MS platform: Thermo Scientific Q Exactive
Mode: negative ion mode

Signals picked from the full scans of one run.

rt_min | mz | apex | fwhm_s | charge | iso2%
10.69 | 114.937 | 4.0e5 | 3 | - | -
10.70 | 179.038 | 7.8e5 | 14 | - | -
10.70 | 116.120 | 7.7e5 | 3 | - | -
10.72 | 129.056 | 6.2e5 | 38 | 1 | -
10.73 | 116.023 | 7.3e5 | 2 | - | -
10.73 | 126.905 | 5.9e5 | 2 | - | -
10.73 | 201.077 | 3.3e5 | 11 | - | -
10.74 | 116.120 | 6.6e5 | 4 | - | -
10.76 | 116.025 | 6.4e5 | 4 | - | -
10.78 | 116.112 | 1.6e6 | 3 | - | -
10.78 | 75.009 | 8.9e5 | 7 | - | -
10.78 | 114.936 | 4.2e5 | 10 | - | -
10.79 | 273.053 | 3.3e5 | 8 | - | -
10.81 | 116.034 | 3.4e5 | 2 | - | -
10.82 | 87.045 | 1.3e6 | 12 | - | -
10.82 | 437.154 | 3.7e5 | 8 | - | -
10.82 | 144.067 | 2.1e5 | 11 | - | -
10.83 | 126.905 | 5.1e5 | 7 | - | -
10.83 | 113.025 | 3.5e5 | 15 | - | -
10.83 | 173.009 | 1.0e6 | 9 | - | -
10.83 | 115.077 | 5.7e5 | 9 | - | -
10.83 | 101.061 | 5.0e5 | 10 | - | -
10.84 | 116.112 | 1.3e6 | 2 | - | -
10.84 | 89.043 | 5.4e5 | 6 | - | -
10.84 | 202.072 | 3.7e5 | 10 | - | -
10.85 | 220.946 | 2.2e5 | 9 | - | -
10.85 | 106.041 | 4.0e5 | 1 | - | -
10.85 | 119.026 | 3.5e5 | 2 | - | -
10.86 | 116.113 | 9.6e5 | 2 | - | -
10.86 | 90.019 | 7.4e5 | 7 | - | -
10.87 | 75.009 | 8.8e5 | 2 | - | -
10.87 | 89.043 | 6.4e5 | 2 | - | -
10.88 | 115.040 | 1.2e6 | 94 | - | -
10.89 | 91.031 | 3.8e5 | 7 | - | -
10.89 | 301.152 | 2.8e5 | 26 | - | -
10.90 | 118.023 | 5.5e5 | 10 | - | -
10.90 | 253.086 | 3.0e5 | 9 | - | -
10.90 | 184.978 | 2.0e5 | 8 | - | -
10.90 | 75.009 | 9.0e5 | 4 | - | -
10.90 | 189.077 | 3.6e5 | 10 | - | -
